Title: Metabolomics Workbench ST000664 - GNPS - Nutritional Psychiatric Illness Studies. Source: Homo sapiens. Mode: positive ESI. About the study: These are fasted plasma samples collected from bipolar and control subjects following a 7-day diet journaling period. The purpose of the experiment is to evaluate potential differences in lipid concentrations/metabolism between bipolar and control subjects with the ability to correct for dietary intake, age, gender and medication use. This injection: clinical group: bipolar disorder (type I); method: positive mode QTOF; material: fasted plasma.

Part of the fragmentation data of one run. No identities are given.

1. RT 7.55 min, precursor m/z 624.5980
{(59.0627,17); (236.2388,1); (327.2538,6); (379.2837,2); (435.3450,1); (463.3756,5); (491.4094,1); (519.4416,1); (547.4686,2); (548.5389,4); (566.5490,1); (589.5086,5); (606.5794,2); (624.6014,100)}

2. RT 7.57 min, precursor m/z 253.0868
{(59.0633,43); (88.9379,2); (114.9525,2); (116.9685,66); (134.9787,6); (152.9895,2); (195.0366,100); (253.0898,11)}

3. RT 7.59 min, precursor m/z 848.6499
{(184.0735,17); (185.0765,1); (789.6166,7); (790.6213,57); (848.6535,100)}

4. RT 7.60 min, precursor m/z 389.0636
{(116.9682,27); (134.9791,3); (195.0366,100); (371.0563,17); (389.0637,7)}

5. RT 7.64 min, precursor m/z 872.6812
{(184.0735,11); (814.6282,100); (872.6691,31)}

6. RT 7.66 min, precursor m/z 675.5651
{(59.0637,24); (184.0714,4); (253.0906,1); (339.2897,2); (356.2914,2); (615.4836,7); (625.5229,1); (675.5614,100)}

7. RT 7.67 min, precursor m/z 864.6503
{(184.0732,12); (552.3906,1); (804.4541,1); (806.5676,11); (821.6447,1); (861.8801,1); (864.6472,100)}

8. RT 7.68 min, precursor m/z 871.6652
{(184.0739,12); (185.0745,2); (811.6041,4); (812.5395,3); (812.5682,6); (812.5992,6); (812.6494,6); (813.5387,3); (813.6178,100); (813.6798,15)}

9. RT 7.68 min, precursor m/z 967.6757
{(184.0738,16); (664.4686,3); (773.6505,100); (967.6729,27)}

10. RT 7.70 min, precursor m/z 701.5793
{(59.0630,21); (369.3496,1); (439.2077,3); (495.2629,7); (551.3280,4); (607.3864,3); (699.3740,1); (701.5781,100)}

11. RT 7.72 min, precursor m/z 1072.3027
{(281.0514,4); (297.0856,2); (341.0165,4); (355.0694,16); (371.1030,14); (429.0896,10); (445.1201,11); (503.1039,6); (519.1377,2); (577.1146,1); (577.1323,1); (1037.2634,9); (1037.3097,2); (1072.3009,100)}

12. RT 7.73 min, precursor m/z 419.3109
{(71.0883,5); (85.1005,5); (118.9205,4); (127.1501,3); (149.0221,16); (162.9464,19); (184.0787,10); (195.0323,3); (222.0186,10); (262.2539,9); (293.1621,5); (314.9881,11); (410.3069,43); (419.3152,100)}
